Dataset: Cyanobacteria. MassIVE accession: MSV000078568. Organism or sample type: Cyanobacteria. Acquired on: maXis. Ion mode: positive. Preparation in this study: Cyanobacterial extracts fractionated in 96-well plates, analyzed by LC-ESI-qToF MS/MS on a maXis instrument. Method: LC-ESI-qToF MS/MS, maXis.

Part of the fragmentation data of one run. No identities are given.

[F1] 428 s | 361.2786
(193.1197 2) (235.1293 3) (359.2193 100)

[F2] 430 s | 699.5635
(341.2062 4) (359.2191 21) (360.2238 6) (361.2359 100) (362.2380 20) (363.2380 4) (385.2367 5) (386.2352 2)

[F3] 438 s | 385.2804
(178.0946 9) (217.1186 39) (218.1270 53) (219.1312 11) (236.1367 8) (247.1294 33) (257.1479 19) (258.1583 13) (259.1273 32) (260.1320 19) (287.1595 18) (298.1886 23) (299.1619 100) (300.1676 28) (301.1700 9) (316.1722 12) (367.2245 18) (368.2294 10)

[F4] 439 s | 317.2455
(75.0383 16) (105.0674 23) (133.0992 36) (149.0972 15) (155.1056 18) (159.1136 21) (205.1220 15) (233.1835 21) (257.1891 21) (275.2002 22) (290.2054 19) (292.6957 15) (295.1602 17) (299.1909 36) (301.1851 19) (307.2027 19) (315.2065 100) (315.7082 43)

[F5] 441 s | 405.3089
(135.0016 60) (186.9131 40) (199.0293 32) (221.1102 34) (233.0756 33) (270.1613 40) (275.2317 36) (290.2021 40) (293.2067 100) (322.1959 35) (330.2170 39) (337.2326 43) (345.2367 40) (361.1745 54) (362.9350 35) (363.2737 44) (389.2085 46) (403.2740 49)

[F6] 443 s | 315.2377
(139.1120 70) (155.1057 100) (157.0882 53) (183.1161 46) (223.2037 71) (247.1400 49) (248.1577 65) (251.1977 77) (253.1507 53) (255.1560 48) (256.1003 50) (277.1068 62) (279.1679 61) (284.1968 47) (291.1251 56) (299.1993 82) (313.1826 80) (313.2206 72)

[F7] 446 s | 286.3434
(107.0855 7) (109.1003 10) (119.0840 8) (121.1016 8) (123.1182 14) (129.0897 8) (137.0977 7) (147.1153 9) (151.1104 7) (165.1272 10) (165.1614 16) (179.1805 9) (189.1632 34) (207.1742 100) (213.1680 7) (239.2001 49) (240.2009 12) (274.1873 11)

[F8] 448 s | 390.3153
(93.0726 6) (129.9149 5) (147.1142 6) (172.0919 5) (235.0672 6) (236.0934 5) (246.1811 6) (292.1077 9) (293.2098 100) (294.2109 14) (295.1593 6) (307.6743 5) (317.1522 5) (324.1069 5) (349.1836 6) (352.3699 5) (387.2494 7) (388.1517 11)

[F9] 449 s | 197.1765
(109.0984 8) (133.1003 7) (139.0763 17) (141.0739 7) (147.1175 8) (148.0824 61) (148.1635 7) (150.0771 6) (155.0895 40) (156.0988 6) (157.0871 46) (164.0951 70) (165.0994 8) (166.0921 12) (173.1011 100) (175.0954 11) (176.9601 6) (182.1063 29)

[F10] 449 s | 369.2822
(107.0692 3) (119.0810 3) (161.1275 4) (189.1621 4) (203.1779 4) (213.1463 4) (241.1435 4) (269.2223 4) (275.2030 4) (287.2378 4) (293.2085 100) (294.2091 21) (295.2092 4) (309.2200 52) (310.2243 11) (327.1867 4) (349.1688 3) (367.2243 37)

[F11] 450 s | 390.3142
(109.1047 6) (110.9623 6) (121.1001 5) (189.1758 8) (210.1082 5) (290.2003 6) (290.6949 6) (292.1114 8) (293.2074 100) (293.2672 6) (294.2134 10) (301.1353 6) (303.1540 9) (319.7054 7) (329.2505 6) (338.1211 6) (356.1227 7) (388.2537 7)

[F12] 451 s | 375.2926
(121.0672 7) (205.0808 7) (213.0835 7) (245.1146 7) (248.1708 6) (261.1439 6) (269.1595 7) (275.1585 6) (290.1988 7) (293.2032 12) (294.2148 14) (295.2125 7) (317.6982 6) (320.1536 7) (336.1709 7) (341.1714 7) (373.1448 6) (373.1963 100)

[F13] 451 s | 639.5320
(147.1161 7) (161.1359 8) (215.1782 7) (227.1806 7) (269.2240 9) (293.2080 82) (294.2125 17) (309.2167 59) (310.2219 25) (319.2227 10) (331.2209 18) (332.2283 6) (343.2221 43) (344.2257 6) (367.2229 17) (369.2401 100) (370.2449 42) (373.1968 39)

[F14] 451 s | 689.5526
(221.1311 4) (293.2098 13) (309.2174 12) (310.2220 4) (321.1441 4) (331.2228 4) (343.2225 100) (344.2268 22) (355.1768 8) (361.2386 6) (367.2232 17) (368.2214 8) (369.2378 11) (373.2022 4) (377.2025 6) (385.2325 4) (419.1854 4) (423.2079 5)

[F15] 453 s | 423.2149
(148.0841 4) (155.0930 4) (173.0996 7) (182.1111 4) (188.1237 4) (202.0988 5) (245.1225 6) (258.1751 6) (263.1286 6) (274.1804 8) (290.1994 100) (290.7014 22) (291.2024 8) (293.2068 28) (295.1552 7) (309.1763 6) (310.1857 5) (327.1863 4)

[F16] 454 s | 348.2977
(109.0281 19) (119.0921 22) (145.0969 21) (161.9313 20) (171.1179 20) (197.1331 28) (198.1361 19) (208.1751 19) (255.1473 19) (288.6840 21) (290.2010 100) (290.7030 61) (292.2073 22) (320.2017 23) (322.2122 21) (329.2291 21) (346.2477 38) (346.3425 21)

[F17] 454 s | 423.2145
(148.0830 13) (157.0897 8) (173.1023 5) (263.1315 6) (274.1865 8) (277.1526 6) (290.2005 100) (290.2400 5) (290.7016 39) (291.2018 9) (291.6973 5) (293.2116 24) (295.1554 10) (327.1840 10) (408.2011 5) (420.2897 7) (421.1424 5) (423.2150 6)

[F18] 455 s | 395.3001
(97.0712 10) (123.1187 13) (129.0684 12) (147.9920 11) (203.0535 11) (261.1669 12) (277.2372 14) (290.6953 12) (293.2067 35) (294.2085 53) (320.2540 11) (320.9558 12) (331.2259 13) (355.1801 100) (356.1779 19) (358.4362 11) (373.1828 18) (393.2919 11)

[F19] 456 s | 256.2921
(73.9275 37) (91.0567 48) (95.0838 36) (119.0852 60) (133.0982 34) (135.0820 41) (145.0971 33) (146.0689 34) (147.1145 35) (161.1331 33) (175.0650 33) (178.9937 33) (187.0418 34) (201.1601 59) (208.1747 33) (220.2150 33) (223.1153 33) (241.1962 100)

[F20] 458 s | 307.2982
(96.0096 21) (109.1016 24) (123.0782 23) (134.0572 18) (137.1320 38) (145.1021 17) (151.1143 20) (159.1156 22) (165.1609 33) (177.1325 24) (233.2185 21) (243.2099 41) (261.2233 72) (263.1965 23) (276.8231 19) (277.2143 100) (305.1540 38) (305.2462 34)

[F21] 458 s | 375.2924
(115.0510 32) (168.0907 40) (169.0957 33) (173.0803 38) (248.1523 34) (277.1509 34) (290.6952 36) (293.2112 49) (306.7088 33) (308.2222 34) (319.1616 35) (327.1495 36) (330.2330 34) (345.7089 45) (355.1835 58) (355.2523 34) (368.4502 38) (373.1956 100)

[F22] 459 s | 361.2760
(194.1233 8) (234.1589 19) (235.1292 17) (247.1693 7) (251.1642 10) (257.1949 11) (274.1870 9) (275.1618 12) (289.1784 12) (293.2091 100) (294.2108 33) (301.2094 8) (315.1922 25) (319.2208 20) (341.2068 8) (343.2265 7) (345.2396 8) (359.2289 16)

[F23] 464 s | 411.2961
(123.0417 8) (147.1149 9) (229.1238 7) (243.1338 7) (244.1412 14) (255.1380 8) (283.1663 7) (284.1721 32) (285.1790 7) (295.1652 12) (301.1769 17) (313.1738 17) (325.1771 100) (326.1805 12) (341.2021 7) (355.1810 8) (365.2089 12) (393.2380 28)

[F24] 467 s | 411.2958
(167.0665 16) (203.1036 21) (204.1106 49) (221.1126 10) (233.1183 12) (244.1432 43) (245.1118 14) (245.1443 11) (261.1448 17) (273.1443 25) (284.1738 12) (285.1460 100) (286.1505 23) (325.1747 20) (365.2093 10) (393.2374 30) (394.2494 17) (408.2802 12)

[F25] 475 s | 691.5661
(345.2390 87) (346.2432 20) (347.2448 3) (369.1955 5) (369.2390 100) (370.2431 27) (371.2462 6) (379.2204 3) (407.2096 12) (408.2136 2) (425.2191 8)

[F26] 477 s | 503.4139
(179.1405 7) (323.2232 13) (323.7242 5) (333.1732 12) (334.1778 5) (342.2314 100) (342.7323 54) (343.2344 23) (343.7384 4) (344.2271 8) (351.1828 12) (352.1851 3) (354.7286 4) (363.2374 4) (369.1963 4) (379.2187 4) (397.2261 4) (501.3769 8)

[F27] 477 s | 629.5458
(307.2246 11) (308.2272 2) (345.2416 100) (346.2439 22) (347.2453 3)

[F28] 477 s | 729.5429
(307.2253 19) (308.2320 11) (333.1696 12) (345.2398 80) (363.2537 13) (364.2512 14) (369.2406 19) (370.2437 17) (379.2127 24) (387.2515 56) (388.2560 11) (405.2567 13) (407.2133 100) (407.2715 16) (408.2145 17) (409.2295 11) (425.2213 28) (426.2301 18)

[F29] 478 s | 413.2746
(148.1224 9) (165.0513 20) (205.0848 17) (243.1343 11) (245.1153 15) (253.1567 10) (269.2020 9) (285.1453 26) (304.2162 14) (327.2274 11) (345.2407 100) (346.2427 33) (347.2424 14) (369.1962 23) (370.1966 20) (393.2478 13) (411.2516 21) (413.2773 29)

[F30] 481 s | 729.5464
(235.1372 15) (307.2243 83) (345.2385 100) (346.2408 19) (354.7335 22) (362.2223 14) (363.2509 41) (369.1943 39) (381.2278 14) (387.2068 14) (387.2490 20) (407.2136 92) (408.2128 58) (409.2279 21) (411.2475 24) (412.2516 16) (425.2223 58) (449.2250 14)

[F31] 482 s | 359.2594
(172.1043 17) (199.0627 25) (207.1703 18) (218.1253 17) (227.1294 17) (263.1231 18) (291.1547 31) (292.1596 21) (293.2093 22) (294.1129 17) (304.2124 100) (304.7131 55) (304.8490 18) (305.2243 18) (327.1791 18) (328.2201 21) (341.1985 31) (357.2475 27)

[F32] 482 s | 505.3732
(167.0929 15) (235.1281 73) (275.1605 25) (291.1897 33) (307.2189 21) (315.1911 32) (323.2241 100) (323.7243 48) (342.2314 27) (343.2264 18) (345.2415 18) (351.1879 18) (354.2346 18) (361.2459 16) (379.2199 17) (380.2085 15) (405.2806 19) (459.3069 65)

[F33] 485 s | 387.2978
(107.0867 21) (145.0999 21) (175.1093 22) (178.1095 19) (179.0659 32) (189.0219 24) (203.0194 27) (219.0991 46) (219.1295 20) (258.1575 23) (259.1290 46) (290.1836 27) (300.1757 19) (307.2243 100) (323.2200 19) (332.7002 19) (342.1629 25) (345.2410 21)

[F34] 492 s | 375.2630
(67.0990 5) (142.9417 4) (143.0844 7) (189.1359 4) (238.1318 4) (253.1646 4) (263.1419 4) (273.2297 5) (277.1079 4) (306.1442 4) (307.2227 100) (308.2275 23) (309.2262 5) (327.2302 10) (328.2368 7) (335.7331 4) (373.2327 19) (373.2661 7)

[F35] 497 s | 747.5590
(121.0976 2) (125.0954 2) (135.1174 2) (177.1640 4) (263.1617 2) (301.1924 4) (303.1902 3) (345.2388 100) (346.2441 23) (347.2491 7) (349.2668 2) (385.2863 2) (405.1780 2) (425.2057 32) (426.2086 5) (427.2032 8) (709.3857 2) (710.4844 2)

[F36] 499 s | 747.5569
(115.0400 4) (121.1020 4) (177.1610 5) (247.0606 3) (307.2225 5) (343.1219 3) (345.2399 100) (346.2437 15) (347.2560 11) (348.2620 5) (401.2705 6) (405.2702 3) (425.2068 33) (426.2123 9) (427.2061 14) (428.2064 4) (454.2413 3) (709.3881 4)

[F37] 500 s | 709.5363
(95.0849 9) (177.1624 10) (293.2067 10) (307.2230 85) (308.2262 12) (345.2398 40) (347.2558 15) (365.2650 68) (366.2697 13) (369.1980 23) (369.2347 29) (370.2005 12) (387.2426 11) (425.2047 100) (426.2071 32) (427.2033 17) (427.2461 13) (428.2096 11)

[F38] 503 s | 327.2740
(107.0834 13) (109.1015 11) (141.1292 8) (161.1301 9) (163.1121 9) (183.1425 17) (201.1678 7) (243.2104 13) (244.2133 8) (251.2408 17) (255.1595 13) (261.2164 18) (278.2192 7) (279.2302 100) (281.2429 9) (317.2248 7) (325.2397 7) (325.2718 19)

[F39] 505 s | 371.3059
(107.0845 20) (109.1005 13) (129.0738 22) (141.0726 25) (151.0128 19) (157.0924 15) (159.1143 16) (243.1420 14) (263.1251 19) (264.1378 13) (291.2288 14) (293.2068 73) (297.0880 14) (325.0651 13) (327.2279 25) (355.2560 23) (369.1938 100) (369.2418 46)

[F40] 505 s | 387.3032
(117.0690 4) (131.0876 4) (177.0970 3) (179.0664 3) (193.1224 3) (259.1322 10) (261.1485 3) (262.1900 4) (288.8297 4) (291.1949 5) (303.1941 5) (305.2475 4) (307.2257 25) (327.2303 100) (328.2332 15) (371.2563 3) (385.2312 4) (385.2692 5)

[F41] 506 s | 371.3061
(91.0510 18) (155.1090 17) (157.1028 18) (201.1709 17) (258.0324 16) (263.1287 57) (264.1299 16) (264.1572 22) (293.2073 63) (294.2096 19) (295.1571 20) (307.2232 99) (309.2187 21) (315.3451 19) (332.3919 18) (355.7365 20) (369.1940 100) (369.2390 70)

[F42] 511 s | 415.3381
(205.1243 15) (209.1140 14) (245.1505 77) (246.1574 17) (249.1477 37) (285.1800 16) (286.1891 96) (287.1941 47) (289.1805 22) (303.1902 19) (315.1921 14) (327.1926 100) (328.1945 21) (344.1936 13) (347.2568 36) (397.2754 41) (399.2827 16) (413.2728 17)

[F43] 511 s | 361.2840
(118.0733 11) (133.0978 11) (165.1287 12) (167.1497 13) (181.0244 13) (228.1439 13) (231.1773 11) (235.1346 24) (273.2036 13) (287.2123 11) (293.2091 35) (295.1538 11) (303.2556 11) (305.7103 12) (310.9160 13) (313.2505 26) (359.2553 100) (359.2856 41)

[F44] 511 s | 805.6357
(158.9589 45) (197.0913 45) (242.2184 51) (262.9266 65) (272.0348 46) (273.0827 63) (332.0875 44) (338.6793 46) (345.2531 62) (348.2631 100) (351.1505 51) (356.9085 47) (395.2949 51) (401.2113 55) (431.3123 57) (465.0859 47) (584.2772 50) (803.4435 58)

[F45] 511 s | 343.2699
(112.1202 41) (129.0715 37) (139.0745 45) (157.1054 34) (185.9214 34) (198.1010 36) (201.1484 56) (223.8009 34) (239.1808 34) (247.1516 44) (261.2226 52) (279.2309 100) (283.6926 37) (288.2012 37) (313.1431 40) (313.3556 39) (322.2302 42) (327.1853 34)

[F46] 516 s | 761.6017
(165.0906 47) (206.1204 44) (220.9350 68) (226.9526 44) (246.1208 45) (307.2120 54) (315.1691 46) (321.2349 48) (327.1893 45) (333.1621 42) (347.2563 100) (369.1909 59) (391.2758 59) (392.2889 43) (395.2321 46) (415.2802 63) (603.3521 42) (621.2488 47)

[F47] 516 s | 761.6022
(115.0617 54) (132.0534 47) (146.1168 58) (189.0850 52) (211.1095 54) (289.2228 55) (369.1951 70) (371.2576 100) (372.1691 53) (415.2771 97) (416.2757 62) (442.2887 49) (459.2607 56) (465.2155 54) (475.2211 48) (494.1353 47) (628.8553 55) (715.5770 48)

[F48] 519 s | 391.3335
(119.0855 15) (126.1039 18) (147.1153 17) (175.1067 20) (218.1227 15) (219.0974 17) (251.1511 15) (275.1954 16) (293.2077 66) (294.2118 39) (300.1252 16) (303.1905 28) (318.2171 14) (320.1930 17) (321.2396 17) (373.2713 37) (378.3131 17) (389.2649 100)

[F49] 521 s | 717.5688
(109.1051 37) (137.0573 38) (166.1357 36) (219.0938 36) (291.1655 34) (293.2096 46) (301.2139 47) (307.2245 62) (323.1393 36) (331.1575 34) (347.2530 90) (348.3090 33) (351.2562 41) (371.2555 48) (372.2503 47) (391.2826 100) (397.2651 57) (502.2501 36)

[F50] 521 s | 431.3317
(105.0685 34) (111.0445 37) (149.1050 42) (167.0654 35) (204.1345 47) (262.1313 35) (270.2109 35) (301.2123 35) (301.7098 37) (304.2415 35) (304.7152 37) (305.2448 42) (321.2392 37) (329.2376 36) (346.2064 43) (373.1876 58) (403.2799 42) (429.3022 100)

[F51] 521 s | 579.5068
(141.0885 5) (160.1231 5) (249.1209 5) (252.0944 6) (257.1808 5) (274.1402 6) (291.1540 5) (293.2077 32) (294.2108 17) (307.2231 100) (308.2290 22) (313.2071 9) (324.7436 6) (331.2157 9) (334.1660 5) (362.2563 13) (533.3935 8) (577.3425 8)

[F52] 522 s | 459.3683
(116.0373 78) (238.1825 78) (242.9819 71) (251.1641 75) (252.1546 72) (263.1650 78) (283.1564 91) (288.1011 75) (289.2133 78) (304.2140 78) (304.7140 91) (323.1941 77) (343.7344 88) (344.2289 71) (383.2097 72) (391.2755 100) (391.3425 72) (413.2570 89)

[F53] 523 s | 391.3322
(97.1148 7) (124.9449 7) (262.1870 15) (263.1595 33) (280.2025 8) (284.1700 9) (291.1949 7) (292.1971 8) (293.2082 24) (295.0903 7) (295.1860 8) (311.1455 8) (322.2436 10) (323.1539 7) (323.1968 10) (329.2379 9) (373.2709 10) (389.2645 100)

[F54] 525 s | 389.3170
(156.0876 26) (188.9968 26) (220.1429 66) (231.1359 29) (257.0246 28) (259.1279 32) (262.1909 40) (293.2087 58) (294.2108 30) (303.1958 33) (304.2382 25) (307.2362 25) (309.2313 30) (321.2390 65) (327.2285 69) (329.2437 100) (374.2802 44) (387.2423 42)

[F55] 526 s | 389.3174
(166.0998 37) (179.0707 40) (222.1230 32) (233.1510 36) (248.1420 35) (261.1409 52) (263.1609 46) (293.2101 66) (303.1836 42) (304.1895 38) (306.2718 47) (308.7177 44) (321.2452 43) (327.2229 52) (329.2413 100) (351.2875 93) (369.2734 49) (373.2620 50)

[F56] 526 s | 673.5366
(147.0807 32) (149.0758 27) (178.0975 27) (226.9550 27) (302.1109 27) (302.1870 29) (307.2228 56) (316.3897 28) (347.2552 96) (389.2663 100) (391.2465 38) (391.2813 33) (392.2896 38) (406.2863 26) (480.1143 30) (515.3080 29) (636.3833 44) (671.4030 32)

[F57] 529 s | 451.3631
(149.0995 54) (153.0910 55) (167.9764 50) (170.0847 50) (209.1132 53) (220.1781 49) (236.0462 48) (275.1911 47) (277.1552 47) (307.2289 50) (324.2585 63) (325.2302 66) (353.2416 49) (359.2579 55) (372.2565 45) (391.2846 100) (393.2127 46) (411.2449 48)

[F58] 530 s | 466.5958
(93.0671 58) (146.1029 63) (189.1612 84) (191.1037 74) (198.1457 65) (217.1203 72) (229.1186 67) (234.1272 67) (236.1501 67) (242.1688 62) (287.1448 62) (322.1016 58) (330.1540 58) (340.2189 64) (341.2568 67) (370.1749 59) (395.1761 60) (464.3151 100)

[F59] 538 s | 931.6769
(161.0558 38) (177.0869 42) (189.0881 35) (191.1039 32) (229.1205 42) (261.1049 100) (287.1599 53) (312.1689 35) (328.1621 35) (390.2246 40) (395.1773 58) (395.2112 50) (409.2792 59) (429.2166 35) (497.2941 42) (581.3523 34) (582.3610 33) (599.3670 38)

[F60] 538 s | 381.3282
(109.0998 64) (119.0854 45) (131.0857 37) (181.9979 36) (228.1414 42) (229.1192 41) (253.2073 39) (265.9201 46) (268.1343 39) (282.1905 41) (307.2230 47) (311.2009 41) (317.1754 46) (318.2039 42) (340.1940 51) (360.2098 36) (379.1378 42) (379.2795 100)

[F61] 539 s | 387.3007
(195.0662 2) (210.0903 2) (210.8033 2) (221.1098 3) (223.2095 3) (247.1316 3) (250.1927 3) (261.1043 2) (307.2235 23) (307.2539 5) (308.2227 4) (309.2370 3) (328.2523 3) (329.2442 100) (330.2491 11) (353.3996 3) (385.2346 7) (385.2670 8)

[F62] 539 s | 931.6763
(161.0606 49) (205.0823 43) (217.0807 63) (229.1187 69) (231.1384 42) (259.1277 42) (259.1692 40) (295.1315 96) (296.1383 48) (329.1703 75) (363.1941 100) (364.1913 41) (365.2476 46) (395.1916 46) (431.2596 65) (463.2437 51) (581.3552 40) (599.3737 64)

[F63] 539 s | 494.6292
(103.0539 66) (105.0674 61) (141.0434 65) (158.0174 57) (175.1093 57) (179.0997 66) (235.1247 100) (255.2346 61) (270.3087 76) (297.2023 56) (307.7078 66) (318.2253 59) (352.3792 61) (359.0365 62) (369.2003 58) (412.3040 57) (423.3422 75) (453.1581 65)

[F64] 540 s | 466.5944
(161.1341 33) (168.0878 37) (183.0059 39) (242.2810 36) (297.2195 32) (307.0764 39) (314.2200 30) (318.2289 30) (335.2566 100) (341.2262 34) (355.2686 31) (382.3020 37) (396.7491 31) (398.7292 31) (403.1956 31) (418.8873 32) (445.3476 30) (464.3348 50)

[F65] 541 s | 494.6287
(185.1171 43) (226.9483 59) (239.9238 41) (242.2809 65) (259.2078 49) (270.3121 42) (288.9251 79) (291.1688 44) (318.2326 44) (328.7430 46) (331.1899 41) (332.2434 70) (333.2499 100) (333.3734 46) (335.2614 88) (348.1751 42) (433.2746 44) (448.2541 54)

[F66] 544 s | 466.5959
(137.1271 72) (164.0851 88) (166.0843 85) (181.1079 85) (182.0839 75) (191.0988 87) (234.1554 85) (245.1638 79) (265.1130 74) (321.7349 81) (322.2389 81) (322.8244 76) (335.2529 96) (355.1826 78) (391.1492 78) (417.3656 100) (427.3639 76) (446.3705 93)

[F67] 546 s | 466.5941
(129.0638 77) (144.0653 82) (148.9907 75) (163.1077 84) (203.0073 75) (233.9514 75) (242.2789 100) (261.1526 98) (271.3173 74) (285.2068 100) (287.2030 91) (314.2024 81) (327.2329 88) (366.3080 75) (379.2154 77) (387.2746 82) (425.3752 79) (449.8012 75)

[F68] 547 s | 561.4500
(207.2190 5) (234.1622 6) (241.1364 6) (273.1826 8) (273.2105 6) (275.1624 6) (315.1942 100) (316.1947 20) (332.2733 5) (343.2254 22) (344.2320 10) (345.2401 9) (346.2418 9) (361.2353 6) (515.3678 69) (516.3724 25) (517.3770 9) (559.3888 8)

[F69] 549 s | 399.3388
(143.0809 22) (161.1470 25) (175.0701 27) (180.0066 27) (199.0214 22) (200.0670 32) (263.0923 29) (273.1529 24) (275.2319 25) (298.8103 22) (324.1560 27) (328.2276 25) (336.1989 23) (376.8754 32) (379.2154 22) (389.2630 23) (397.2259 41) (397.2724 100)

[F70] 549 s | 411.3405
(95.0493 32) (109.0989 37) (150.0493 36) (170.0725 44) (171.0782 34) (199.1478 42) (221.1190 41) (273.0247 35) (302.8100 38) (309.2249 33) (313.1738 37) (325.1814 34) (335.2597 100) (336.2654 35) (345.2485 39) (355.6743 41) (357.2409 39) (409.2648 38)

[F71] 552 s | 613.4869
(147.1194 68) (197.1313 94) (205.0455 60) (226.9539 68) (250.1617 61) (251.0468 61) (263.1279 79) (279.1942 73) (307.2291 100) (309.1891 72) (324.2099 61) (455.2431 80) (577.3874 76) (579.4026 86) (581.3896 97) (582.3849 60) (595.3936 98) (596.4035 78)

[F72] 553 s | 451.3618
(115.0747 18) (129.0707 18) (135.1132 18) (136.1178 19) (155.1394 22) (217.9085 18) (219.2117 18) (239.1786 21) (333.2282 18) (369.2925 18) (370.2414 22) (370.3065 19) (377.2593 39) (381.3111 19) (384.7184 23) (391.2816 100) (430.2278 18) (435.3216 23)

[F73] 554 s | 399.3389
(64.9653 21) (97.9676 27) (122.0570 21) (133.1009 21) (145.1038 24) (151.0771 21) (167.1091 21) (211.1735 24) (216.1497 24) (240.1644 25) (301.1260 21) (361.2707 87) (362.2763 100) (376.2883 25) (396.4444 23) (397.2427 21) (397.2737 56) (397.3176 26)

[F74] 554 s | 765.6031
(158.9594 9) (171.0781 8) (181.1268 10) (226.9536 10) (302.2077 9) (307.2226 9) (341.2299 9) (377.2633 100) (378.2675 38) (379.2677 11) (411.2282 80) (411.2874 22) (412.2261 36) (412.2831 11) (413.2236 38) (479.2690 9) (498.9069 11) (763.5157 15)
